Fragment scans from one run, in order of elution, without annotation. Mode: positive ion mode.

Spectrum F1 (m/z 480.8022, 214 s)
{"mz": [89.0605, 133.0849, 177.1116, 155.0990, 221.1373, 166.0921, 479.2493, 188.1066, 232.1312, 144.0779, 124.0829, 102.0688, 265.1629, 472.2866, 210.1162, 450.2889, 243.1613, 309.1922, 90.0629, 472.7647, 117.0924, 199.1253, 87.0451, 263.1480, 166.0695, 99.0477, 254.1482, 175.0990], "intensity": [100, 81, 59, 28, 27, 25, 22, 22, 20, 18, 18, 13, 12, 12, 10, 9, 9, 9, 8, 8, 7, 7, 7, 6, 6, 6, 6, 5]}

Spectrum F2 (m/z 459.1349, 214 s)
{"mz": [459.1310, 314.0600, 89.0619, 268.0656, 177.1131, 188.1067, 133.0848, 221.1382, 315.0599, 172.0960, 247.1282, 253.0826, 239.0657, 103.0411, 279.0927, 340.0670, 143.0814, 174.0617, 283.0544, 185.0280, 144.0719, 221.1059, 87.0411, 271.0220, 166.0855, 265.1614, 210.0392, 243.1544], "intensity": [100, 65, 24, 24, 24, 15, 13, 13, 13, 11, 11, 11, 10, 9, 9, 9, 8, 7, 7, 7, 6, 6, 6, 6, 6, 6, 5, 5]}

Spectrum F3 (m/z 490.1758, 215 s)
{"mz": [350.1172, 490.1767, 351.1198, 174.0581, 141.0663, 128.0533, 147.0922, 218.0912, 304.1111, 132.0815], "intensity": [100, 22, 16, 16, 10, 9, 5, 5, 4, 4]}

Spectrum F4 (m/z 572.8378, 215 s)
{"mz": [564.3228, 89.0614, 133.0867, 349.1796, 561.8505, 562.3574, 570.3197, 569.3106, 177.1135, 553.8448, 564.8300, 280.1699, 481.2559, 542.3046, 90.0651, 564.8846, 265.1646, 554.3261, 361.1824, 537.2997, 308.1375, 437.2435, 449.2344, 378.7046, 381.1547, 135.0912, 276.1211, 407.2362], "intensity": [100, 71, 69, 35, 31, 29, 25, 17, 16, 16, 16, 16, 15, 14, 14, 14, 14, 14, 13, 13, 13, 13, 12, 12, 12, 11, 11, 11]}

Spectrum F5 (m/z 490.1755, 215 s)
{"mz": [350.1167, 490.1761, 351.1188, 174.0593, 141.0666, 128.0534, 147.0926, 352.1160, 143.0815, 218.0929, 304.1136], "intensity": [100, 22, 20, 17, 11, 9, 8, 6, 5, 5, 5]}

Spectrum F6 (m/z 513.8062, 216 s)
{"mz": [89.0606, 133.0854, 505.2953, 166.0889, 177.1130, 505.7894, 144.0773, 254.1424, 276.1575, 232.1285, 221.1382, 502.8116, 87.0448, 102.0683, 210.1187, 188.1049, 134.0874, 503.3201, 253.0778, 143.0843, 175.0942, 90.0620, 309.1841, 506.2931, 372.0950, 241.1384, 494.7986, 189.0466], "intensity": [100, 87, 58, 44, 43, 38, 29, 27, 26, 21, 19, 17, 16, 16, 16, 15, 14, 12, 12, 9, 9, 9, 9, 9, 8, 8, 8, 7]}

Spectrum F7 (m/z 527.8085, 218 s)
{"mz": [133.0865, 89.0611, 166.0911, 188.1015, 177.1118, 144.0784, 232.1303, 525.2844, 221.1372, 210.1157, 243.1466, 265.1664, 134.0901, 298.1757, 199.1284, 211.1203, 461.7697, 111.0746, 516.8208, 287.1823, 222.1420, 308.1273, 266.1644, 350.1302, 483.2830, 113.0681, 295.6867, 441.2626], "intensity": [100, 71, 39, 34, 26, 25, 24, 22, 19, 16, 9, 8, 7, 7, 6, 6, 6, 6, 6, 6, 5, 5, 5, 4, 4, 4, 4, 4]}

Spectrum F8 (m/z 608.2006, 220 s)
{"mz": [143.0827, 160.0436, 466.1310, 608.2055, 376.0949, 333.0934, 132.0454, 144.0839, 449.1711, 467.1322, 89.0584, 201.0659, 468.1252, 518.1663, 162.0405, 259.0791, 301.1541, 377.0947, 274.1113, 146.0621, 218.0289, 236.0951, 270.0602, 360.1718, 527.1907, 606.3525, 307.0982, 313.1730], "intensity": [100, 69, 64, 55, 34, 23, 20, 17, 14, 11, 11, 11, 9, 9, 8, 8, 7, 7, 7, 7, 6, 6, 6, 6, 6, 6, 5, 5]}

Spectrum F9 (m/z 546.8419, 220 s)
{"mz": [133.0857, 89.0602, 177.1119, 545.2892, 166.0923, 232.1301, 221.1364, 254.1433, 124.0813, 210.1121, 155.1028, 243.1524, 134.0893, 546.8405, 353.2232, 538.3286, 513.2659, 144.0780, 199.1245, 317.7060, 503.3122, 178.1069, 263.1496, 175.0982, 132.0427, 406.2630, 374.1662, 188.1034], "intensity": [100, 72, 50, 39, 22, 17, 15, 14, 12, 11, 11, 10, 9, 9, 7, 7, 7, 7, 6, 6, 6, 6, 6, 5, 5, 5, 5, 5]}

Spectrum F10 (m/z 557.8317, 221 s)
{"mz": [557.8306, 133.0854, 549.3196, 549.8233, 89.0600, 177.1110, 210.1177, 188.1046, 546.8372, 144.0781, 254.1452, 547.3488, 232.1303, 199.1293, 550.3294, 298.1649, 555.2032, 265.1729, 166.0934, 175.0963, 320.1675, 547.8395, 555.8564, 102.0676, 178.1192, 397.2493, 548.8668, 165.0691], "intensity": [100, 100, 83, 68, 64, 54, 31, 31, 30, 29, 28, 23, 21, 19, 17, 16, 15, 14, 14, 13, 11, 11, 11, 10, 10, 10, 9, 9]}

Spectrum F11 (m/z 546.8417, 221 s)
{"mz": [89.0609, 133.0864, 177.1138, 545.2862, 199.1274, 221.1414, 232.1281, 210.1168, 143.0823, 188.1022, 124.0798, 87.0462, 243.1534, 276.1506, 546.8369, 144.0787, 155.0981, 435.1729, 174.0606, 301.1599, 166.0925, 193.0509, 131.0677, 175.0949, 364.1223, 111.0762, 116.8541, 261.1455], "intensity": [100, 94, 50, 30, 29, 29, 26, 25, 23, 22, 19, 18, 16, 16, 16, 13, 12, 10, 10, 10, 10, 10, 9, 9, 9, 8, 8, 8]}

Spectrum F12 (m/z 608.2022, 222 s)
{"mz": [143.0829, 466.1260, 160.0432, 608.2094, 333.0899, 467.1342, 376.0942, 132.0447, 449.1668, 144.0811, 114.0390, 201.0696, 274.1227, 468.1396, 450.1614, 307.0910, 334.0898, 115.0506, 259.0704, 116.0740, 363.1633, 258.0771, 518.1597, 359.1621, 422.4975, 305.0955, 530.4736, 162.0373], "intensity": [100, 79, 64, 52, 39, 22, 18, 15, 13, 9, 9, 8, 8, 8, 7, 6, 6, 6, 6, 5, 5, 5, 5, 4, 4, 4, 4, 4]}

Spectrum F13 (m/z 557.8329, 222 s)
{"mz": [133.0862, 89.0606, 177.1132, 557.8336, 243.1531, 549.3199, 221.1389, 165.0669, 188.1027, 166.0907, 155.0985, 547.3438, 199.1307, 131.0692, 441.2682, 232.1349, 144.0817, 210.1159, 103.0402, 115.0750, 548.3588, 254.1413, 178.1162, 549.8401, 237.1376, 80.0563, 550.8173, 152.0720], "intensity": [100, 72, 59, 30, 24, 24, 21, 19, 16, 12, 11, 10, 9, 9, 9, 9, 9, 8, 8, 8, 8, 7, 7, 7, 7, 7, 7, 6]}

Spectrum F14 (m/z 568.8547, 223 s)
{"mz": [133.0862, 89.0606, 177.1112, 221.1400, 188.1033, 144.0793, 232.1324, 568.8571, 567.3032, 265.1642, 87.0456, 143.0827, 166.0927, 210.1217, 254.1428, 353.2184, 560.3506, 102.0674, 566.2904, 160.0429, 309.1896, 567.2436, 318.2068, 375.2016, 552.5716, 103.0367, 173.1407, 271.1477], "intensity": [100, 70, 45, 36, 29, 23, 22, 22, 21, 19, 18, 17, 17, 16, 13, 11, 7, 6, 6, 6, 6, 6, 6, 6, 5, 5, 5, 5]}

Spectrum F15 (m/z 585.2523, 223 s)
{"mz": [582.3234, 585.2516, 582.8284, 583.3246], "intensity": [100, 94, 66, 18]}

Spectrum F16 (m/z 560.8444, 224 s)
{"mz": [133.0860, 177.1125, 89.0607, 155.1004, 193.0483, 199.1246, 221.1420, 87.0452, 124.0815, 117.0942, 80.0544, 149.0235, 131.0722, 237.0749, 102.0674, 397.2478, 159.1079, 243.1496, 217.1143, 283.1735, 165.0637, 550.3334, 123.8633, 219.1616, 168.1085, 263.1149, 147.0695, 302.6755], "intensity": [100, 85, 81, 29, 28, 28, 23, 20, 17, 15, 14, 13, 12, 11, 10, 9, 9, 8, 7, 7, 7, 7, 6, 6, 6, 6, 6, 6]}

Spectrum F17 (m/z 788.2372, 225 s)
{"mz": [788.2397, 208.0422, 271.0751, 143.0806, 629.2025, 487.1290, 166.0349, 646.1655, 333.0921, 445.1191, 160.0437, 182.0249, 89.0608, 785.4641, 225.0721, 140.0175, 274.1172, 334.0938, 630.2056, 647.1723, 272.0794, 254.0464, 469.1160, 234.0931, 132.0435, 259.0710, 201.0678, 784.9487], "intensity": [100, 71, 69, 62, 58, 54, 54, 44, 35, 32, 28, 23, 18, 18, 17, 17, 17, 16, 16, 15, 14, 12, 11, 11, 10, 10, 10, 9]}

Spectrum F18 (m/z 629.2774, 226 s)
{"mz": [629.2797, 626.8528, 626.3489, 627.3521, 165.0599, 625.8967, 612.3046, 488.0984, 603.2723, 627.2777, 204.0987], "intensity": [100, 74, 67, 23, 5, 4, 3, 3, 3, 3, 3]}

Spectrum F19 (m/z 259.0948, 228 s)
{"mz": [259.0942, 252.1103, 236.0061, 180.0659, 151.0896, 104.1140, 172.0363, 85.0124, 216.0046, 131.0811], "intensity": [100, 4, 4, 3, 3, 3, 3, 3, 3, 2]}

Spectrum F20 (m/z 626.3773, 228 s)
{"mz": [623.0316, 624.0363, 89.0610, 133.0867, 177.1117, 622.0286, 541.0073, 221.1393, 247.9337, 265.1643, 624.3706], "intensity": [100, 25, 9, 9, 8, 7, 7, 5, 4, 4, 4]}

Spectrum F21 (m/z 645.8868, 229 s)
{"mz": [645.8856, 133.0870, 89.0610, 177.1109, 637.3712, 634.8928, 644.0085, 635.3925, 643.4103, 144.0753, 298.1720, 221.1357, 102.0678, 87.0435, 637.8757, 643.9087, 90.0628, 166.0896, 635.9099, 210.1239, 506.7549, 584.8777, 643.1738, 86.0975, 189.0737, 219.1266, 386.1782, 122.0639], "intensity": [100, 85, 84, 51, 46, 45, 42, 41, 41, 30, 29, 29, 25, 25, 24, 22, 16, 16, 14, 13, 13, 12, 12, 11, 11, 11, 11, 10]}

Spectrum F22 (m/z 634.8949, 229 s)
{"mz": [89.0611, 133.0871, 177.1149, 633.3392, 188.1033, 634.8896, 155.0985, 243.1539, 199.1319, 591.3786, 631.8624, 232.1296, 633.2929, 87.0436, 221.1426, 252.1673, 134.0901, 111.0820, 309.1998, 131.0698, 251.1766, 441.2864, 178.1186, 166.0928, 536.2419, 289.1526, 349.1848, 507.6880], "intensity": [100, 76, 52, 41, 37, 29, 29, 25, 15, 14, 14, 12, 12, 11, 11, 11, 11, 10, 10, 10, 10, 10, 10, 10, 9, 9, 9, 9]}

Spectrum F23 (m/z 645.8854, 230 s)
{"mz": [89.0601, 133.0872, 177.1144, 644.0081, 645.8858, 221.1452, 199.1252, 643.4103, 643.9053, 265.1624, 450.2808, 124.0828, 634.8890, 635.4089, 637.3876, 327.1997, 635.8931, 175.0467, 643.2572, 134.0919, 230.1607, 103.0423, 155.0984, 281.0809, 622.0345, 146.0934, 193.0501, 208.1297], "intensity": [100, 55, 42, 22, 22, 19, 14, 11, 10, 10, 9, 9, 9, 8, 8, 7, 7, 6, 6, 6, 6, 5, 5, 5, 5, 5, 5, 5]}

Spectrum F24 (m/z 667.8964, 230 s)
{"mz": [667.8978, 133.0851, 89.0611, 656.9041, 177.1118, 665.4199, 659.3842, 659.8867, 665.9247, 657.4040, 193.0509, 651.3207, 188.0980, 357.1141, 237.0739, 657.3638, 166.0918, 413.1764, 144.0832, 309.1852, 445.2247, 131.0730, 265.1601, 658.4159, 524.1860, 151.1119, 221.1414, 90.0652], "intensity": [100, 42, 31, 26, 24, 24, 22, 19, 19, 17, 14, 10, 7, 7, 6, 6, 6, 6, 5, 5, 5, 4, 4, 4, 4, 4, 4, 4]}

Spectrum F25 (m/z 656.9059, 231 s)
{"mz": [133.0867, 89.0606, 656.9097, 295.6898, 177.1089, 655.3604, 117.0914, 644.8651, 221.1366, 143.0825, 219.1266, 188.1034, 276.1589, 160.0414, 232.1329, 132.0418, 155.1015, 87.0499, 90.0653, 144.0841, 175.0948, 653.3786, 114.0721, 180.1051, 496.3040, 515.8219, 519.1647, 654.3632], "intensity": [100, 80, 54, 46, 45, 36, 35, 25, 25, 21, 20, 20, 19, 18, 17, 16, 16, 15, 15, 15, 15, 15, 14, 14, 13, 13, 13, 13]}

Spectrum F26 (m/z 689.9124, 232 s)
{"mz": [689.9100, 133.0873, 687.4319, 177.1132, 678.9286, 89.0606, 681.9000, 687.9332, 681.3890, 193.0480, 144.0816, 143.0833, 679.4252, 198.1520, 166.0920, 581.3507, 265.1595, 682.4164, 87.0449, 682.9023, 535.6559, 179.1294, 229.0934, 160.0825, 300.1457, 675.0338, 239.1542, 243.1257], "intensity": [100, 58, 57, 45, 42, 40, 36, 33, 22, 19, 19, 17, 17, 14, 13, 10, 10, 10, 9, 9, 9, 8, 8, 8, 8, 8, 8, 7]}

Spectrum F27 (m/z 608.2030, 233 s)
{"mz": [143.0822, 160.0430, 466.1299, 608.2054, 333.0917, 467.1345, 376.1015, 201.0646, 449.1698, 315.1341, 274.1194, 144.0833, 518.1716, 307.0935, 334.0954, 259.0736, 161.0491, 114.0361, 213.0683, 132.0453, 287.0851, 605.3011, 469.1334], "intensity": [100, 63, 61, 51, 29, 19, 17, 13, 13, 11, 10, 9, 9, 9, 8, 8, 7, 6, 6, 5, 5, 4, 4]}

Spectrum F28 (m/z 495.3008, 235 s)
{"mz": [414.3375, 396.3279, 89.0595, 415.3438, 133.0867, 495.2987, 397.3265, 177.1152, 143.0818, 144.0782, 188.1005, 283.1691, 489.2662, 146.0984, 232.1289, 221.1398, 166.0905, 298.1681, 398.3315, 239.1561, 493.1868, 491.2840, 168.1118], "intensity": [100, 46, 41, 35, 23, 21, 20, 13, 9, 9, 9, 8, 8, 8, 8, 8, 8, 7, 6, 6, 5, 4, 4]}

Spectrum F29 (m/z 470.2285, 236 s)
{"mz": [345.1465, 348.2047, 470.2321, 207.1118, 346.1461, 133.0887, 89.0604, 347.1941, 349.2179, 468.3038, 180.1026, 199.1265, 177.1036, 347.1539, 155.0991, 179.0876, 265.1602, 300.1426], "intensity": [100, 38, 37, 30, 17, 8, 8, 8, 6, 5, 5, 5, 5, 5, 5, 4, 4, 4]}

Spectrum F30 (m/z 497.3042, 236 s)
{"mz": [89.0609, 414.3435, 133.0845, 177.1120, 221.1421, 166.0916, 188.1030, 397.3346, 396.3225, 494.2919, 415.3398, 80.0555, 495.2677, 199.1264, 146.0947, 144.0753, 131.0705, 175.0920, 232.1312, 243.1455, 398.3440, 226.1095, 416.3494, 168.1080, 219.1258, 441.6815, 103.0455, 278.1443], "intensity": [100, 74, 59, 54, 46, 45, 42, 37, 36, 30, 29, 26, 26, 25, 24, 23, 23, 22, 21, 19, 17, 17, 16, 15, 15, 15, 14, 13]}

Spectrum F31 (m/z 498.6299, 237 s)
{"mz": [89.0602, 133.0869, 177.1141, 496.3125, 221.1346, 215.1273, 144.0784, 416.3567, 146.0941, 155.0978, 80.0546, 166.0920, 124.0806, 120.0793, 199.1227, 175.0988, 87.0415, 305.1414, 479.2781, 134.0897, 298.1628, 135.0866, 352.1312, 235.1898, 111.0420, 117.0953, 496.5994, 496.9488], "intensity": [100, 93, 78, 39, 25, 25, 20, 20, 20, 20, 19, 19, 18, 17, 15, 15, 14, 12, 12, 12, 12, 11, 10, 10, 10, 10, 10, 10]}

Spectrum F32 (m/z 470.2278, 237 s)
{"mz": [348.2046, 345.1430, 207.1139, 330.1964, 470.2295, 347.1904, 179.0969, 349.2053, 452.2529, 346.1472, 143.0801, 468.3075, 331.2054, 180.1079, 347.0975, 468.2371, 208.1172, 454.2895, 327.1303, 454.2690, 453.2577, 156.0795, 166.0853, 192.0894, 197.1078, 348.1233, 347.1574, 267.1160], "intensity": [100, 52, 51, 32, 22, 18, 17, 16, 15, 15, 10, 10, 9, 9, 9, 8, 8, 7, 7, 7, 6, 6, 6, 5, 5, 5, 5, 5]}

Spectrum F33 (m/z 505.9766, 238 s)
{"mz": [89.0604, 133.0867, 177.1119, 307.1418, 155.1011, 146.0949, 124.0814, 102.0671, 199.1237, 80.0550, 188.1086, 131.0732, 503.2489, 168.1041, 221.1452, 232.1389, 308.1660, 87.0411, 166.0923, 117.0932, 123.8730, 178.1131, 103.0414, 177.2000, 300.8487, 173.1437, 234.1293, 254.1470], "intensity": [100, 86, 43, 30, 26, 22, 20, 20, 11, 11, 10, 10, 9, 9, 8, 7, 7, 7, 7, 7, 7, 6, 6, 6, 6, 5, 5, 5]}

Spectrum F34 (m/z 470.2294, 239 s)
{"mz": [345.1475, 470.2282, 346.1482, 348.2071, 468.2402, 143.0817, 347.1081, 213.1015, 347.1501], "intensity": [100, 37, 28, 9, 5, 5, 5, 4, 4]}

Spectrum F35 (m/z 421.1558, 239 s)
{"mz": [143.0815, 144.0846, 115.0484, 304.1144, 189.0750, 174.0598, 160.0433, 229.1461, 97.0389, 317.0528, 108.0469, 115.0775, 133.0289, 325.1395], "intensity": [100, 16, 10, 8, 7, 6, 6, 5, 4, 4, 4, 4, 4, 4]}

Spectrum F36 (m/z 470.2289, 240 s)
{"mz": [345.1436, 470.2299, 346.1458, 468.2504, 355.2640, 266.1149, 327.1266, 143.0818, 285.1236, 347.1167, 162.0891, 453.2292, 197.1084, 348.2027, 373.2802, 317.1458, 299.1425], "intensity": [100, 37, 16, 14, 9, 7, 7, 7, 6, 5, 5, 5, 5, 5, 5, 4, 4]}

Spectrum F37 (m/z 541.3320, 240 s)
{"mz": [133.0874, 89.0607, 177.1124, 199.1285, 143.0814, 221.1418, 254.1432, 166.0892, 144.0780, 276.1548, 327.2001, 155.1030, 175.0929, 215.1237, 178.1109, 280.1633, 309.1877, 199.0944, 303.1415, 331.1736, 232.1288, 220.1210, 102.0700, 150.0566, 165.0506, 210.1240, 146.0972, 243.1564], "intensity": [100, 67, 66, 30, 24, 24, 22, 18, 14, 14, 13, 13, 13, 12, 11, 11, 11, 11, 11, 10, 10, 10, 9, 9, 9, 9, 9, 9]}

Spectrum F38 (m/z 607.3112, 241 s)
{"mz": [317.1493, 180.1017, 303.1699, 607.3193, 301.1553, 181.1070, 318.1615, 304.1760, 605.2943, 482.2320, 182.0830, 315.1364, 587.2953, 257.1296, 605.2510, 484.2375, 162.0905, 463.2101, 462.2014, 124.0757, 480.2131, 588.2787, 464.2152, 287.1369, 503.2122, 298.1295, 257.1690, 285.1215], "intensity": [100, 88, 79, 62, 33, 26, 24, 21, 20, 19, 18, 16, 16, 12, 11, 11, 11, 11, 10, 10, 10, 10, 9, 9, 9, 8, 8, 8]}

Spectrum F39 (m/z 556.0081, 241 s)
{"mz": [89.0606, 177.1113, 133.0871, 221.1388, 144.0794, 243.1536, 143.0827, 199.1319, 232.1332, 210.1184, 265.1611, 271.1755, 547.3279, 146.0963, 553.3108, 151.0696, 411.2106, 134.0906, 435.2108, 426.2982, 113.0610, 349.1892, 90.0677, 131.0011, 190.0979, 188.1079, 296.9293, 215.1227], "intensity": [100, 84, 80, 33, 30, 29, 27, 25, 18, 17, 16, 16, 16, 15, 14, 13, 13, 12, 12, 12, 11, 11, 11, 11, 11, 10, 10, 10]}

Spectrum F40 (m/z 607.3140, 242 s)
{"mz": [303.1701, 180.1013, 607.3217, 317.1474, 301.1573, 181.1042, 483.2310, 587.2872, 318.1537, 482.2292, 166.0902, 285.1199, 182.1075, 604.3771, 315.1292, 353.8630, 604.3102, 143.0824, 605.3267, 605.2931, 120.0813, 178.0846, 305.1764, 463.2108, 304.1750, 273.1567, 286.1578, 577.8166], "intensity": [100, 98, 75, 48, 30, 15, 11, 10, 10, 10, 9, 9, 9, 8, 8, 8, 8, 7, 7, 7, 7, 7, 7, 7, 7, 7, 6, 6]}

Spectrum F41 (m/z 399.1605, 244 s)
{"mz": [143.0831, 115.9642, 174.0595, 304.1062, 160.0424, 373.9702, 247.1267, 191.0880, 112.9911, 253.0735, 131.0872, 144.0849, 151.9870, 154.0584, 189.0705, 265.1327, 299.1396, 386.9998, 350.1146], "intensity": [100, 10, 10, 8, 7, 7, 6, 6, 5, 5, 5, 5, 5, 4, 4, 4, 4, 4, 4]}

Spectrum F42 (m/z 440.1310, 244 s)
{"mz": [143.0820, 160.0431, 304.1117, 174.0561, 253.0781, 437.1656, 324.1361, 144.0839, 437.2289, 347.0904, 233.0797, 191.0762, 178.0573, 157.0735, 203.0940, 418.1277, 98.0636, 115.0498, 201.0660, 132.0818, 145.0901, 421.1717], "intensity": [100, 21, 14, 12, 9, 8, 7, 7, 6, 6, 5, 5, 5, 5, 5, 5, 4, 4, 4, 4, 4, 4]}

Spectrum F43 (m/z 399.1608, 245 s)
{"mz": [143.0820, 366.9954, 128.0540, 191.0844, 174.0548, 304.0963, 74.9341, 305.1134, 276.1242, 368.0067, 132.0848, 204.9729, 307.1087, 125.0749, 327.1783, 359.2371, 397.1295, 212.9206, 290.2008, 349.1157, 302.2317, 344.1113, 309.9485, 175.0759, 203.1187, 229.1240, 324.1393, 399.1639], "intensity": [100, 10, 10, 9, 9, 8, 8, 7, 6, 6, 6, 6, 5, 5, 5, 5, 5, 5, 5, 5, 5, 5, 4, 4, 4, 4, 4, 4]}

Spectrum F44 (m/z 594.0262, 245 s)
{"mz": [177.1138, 89.0614, 133.0855, 221.1390, 155.0997, 395.2224, 102.0694, 413.2376, 265.1632, 146.0940, 232.1315, 396.2299, 243.1471, 493.1917, 431.2530, 166.0911, 199.1214, 529.2211, 415.2509, 343.1601, 131.0717, 512.2087, 591.2333, 574.6396, 229.1672, 301.8411, 309.1775, 101.8578], "intensity": [100, 74, 66, 45, 32, 27, 25, 24, 22, 21, 21, 21, 21, 20, 19, 17, 16, 16, 15, 15, 15, 14, 14, 13, 13, 13, 13, 12]}

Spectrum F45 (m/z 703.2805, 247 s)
{"mz": [143.0817, 561.2111, 124.0858, 302.1177, 703.2825, 185.1330, 243.0743, 385.1727, 395.2297, 224.0487, 669.9447, 274.1226, 701.4541, 378.1311, 232.0873, 102.0690, 658.2667, 407.1204, 595.4925, 186.1171, 511.8426, 686.7607, 327.1243, 583.0066, 175.1025, 302.8094, 346.1673, 543.2097], "intensity": [100, 27, 21, 20, 17, 15, 13, 13, 12, 12, 12, 11, 11, 10, 10, 10, 10, 9, 9, 9, 9, 9, 8, 8, 8, 8, 8, 8]}

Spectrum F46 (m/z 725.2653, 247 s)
{"mz": [441.1153, 583.1856, 725.2620, 133.0842, 143.0823, 442.1179, 584.1884, 165.0623, 326.0922, 180.1015, 535.5702, 575.1993, 338.9792, 286.0641, 419.1400, 535.2957, 699.5119, 193.0468, 585.1304, 619.1591, 265.0632, 302.0706, 456.1121, 599.4264, 106.0653, 168.9714, 397.2481, 549.0574], "intensity": [100, 36, 31, 18, 18, 16, 14, 11, 10, 10, 9, 9, 9, 9, 9, 8, 8, 8, 8, 8, 8, 7, 7, 7, 7, 7, 7, 7]}

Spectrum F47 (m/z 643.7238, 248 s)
{"mz": [89.0609, 177.1127, 641.0113, 636.3718, 279.8319, 144.0779, 133.0896, 398.1384, 124.0792, 165.0624, 327.0953, 199.1245, 487.1614, 117.0940, 397.2620, 640.7097, 594.1552, 283.1761, 290.9369, 295.8583, 309.1099, 227.0868, 319.1735, 80.0556, 429.2164, 576.0023, 640.2244, 210.1136], "intensity": [100, 87, 75, 40, 38, 37, 36, 36, 32, 32, 31, 30, 29, 27, 27, 26, 25, 25, 25, 25, 25, 24, 23, 23, 23, 23, 23, 22]}

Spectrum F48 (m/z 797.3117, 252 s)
{"mz": [797.3126, 437.1624, 655.2382, 304.1085, 261.1050, 324.1390, 174.0601, 465.1672, 656.2430, 577.2614, 191.0872, 128.0556, 305.1140, 438.1669, 151.0830, 657.2437, 143.0826, 175.0868, 177.0746, 506.1902, 611.2442, 278.1372, 550.2266, 439.1699, 428.2215, 130.0682, 446.1812, 507.1906], "intensity": [100, 47, 37, 28, 21, 19, 19, 17, 17, 13, 12, 12, 12, 10, 10, 8, 8, 8, 8, 8, 7, 7, 7, 7, 7, 6, 6, 6]}

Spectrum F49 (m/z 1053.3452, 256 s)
{"mz": [1053.3429, 725.2021, 143.0818, 304.1082, 394.1056, 160.0421, 305.1260, 1009.3403, 867.2929, 535.1302, 913.2781, 912.2630, 469.2538, 726.2180, 287.0883, 348.0955, 530.1093, 868.2887, 911.2458, 350.1137, 1010.3505, 159.0622, 346.8620, 869.8790, 367.1460, 235.1264, 302.1026, 351.1182], "intensity": [100, 77, 72, 60, 52, 30, 27, 25, 20, 19, 18, 18, 17, 17, 16, 15, 15, 15, 15, 15, 15, 14, 14, 14, 13, 12, 12, 12]}

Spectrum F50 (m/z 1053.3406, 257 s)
{"mz": [1053.3357, 304.1106, 143.0815, 725.2123, 394.1076, 726.2145, 911.2645, 535.1417, 261.1157, 535.1017, 350.1221, 333.0872, 536.1804, 306.0951, 935.1976, 160.0412, 155.0750, 174.0666, 348.1024, 640.3453, 306.2308, 351.1216, 358.1766, 712.1302, 1050.4376, 287.0981, 536.1465, 990.2227], "intensity": [100, 56, 54, 30, 29, 21, 20, 16, 15, 15, 13, 12, 12, 12, 12, 11, 11, 11, 10, 10, 10, 9, 9, 9, 9, 9, 9, 9]}

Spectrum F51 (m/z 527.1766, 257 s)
{"mz": [143.0821, 160.0430, 527.1832, 304.1114, 525.2989, 128.0533, 485.0739, 133.0861, 143.0434, 305.1084, 423.2345, 432.1322, 137.0618, 192.8821, 245.1376, 77.0043, 373.1057, 162.0596, 402.1563, 173.0809, 197.1397, 408.1097, 221.0377, 255.0675, 519.2825, 345.1860, 426.9433, 89.0617], "intensity": [100, 25, 22, 18, 14, 13, 13, 12, 11, 10, 10, 9, 9, 9, 8, 8, 8, 8, 8, 7, 7, 7, 7, 7, 7, 7, 7, 7]}

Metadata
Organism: Homo sapiens
MS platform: maXis impact HD
Study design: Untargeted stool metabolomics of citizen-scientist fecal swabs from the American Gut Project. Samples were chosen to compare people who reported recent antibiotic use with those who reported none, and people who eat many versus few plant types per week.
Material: stool (fecal swab)
Method: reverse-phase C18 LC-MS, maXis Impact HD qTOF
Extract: 90% ethanol-water
Data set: American Gut Phase 1 - Metabolomics
Keywords: human, stool, fecal, metabolome
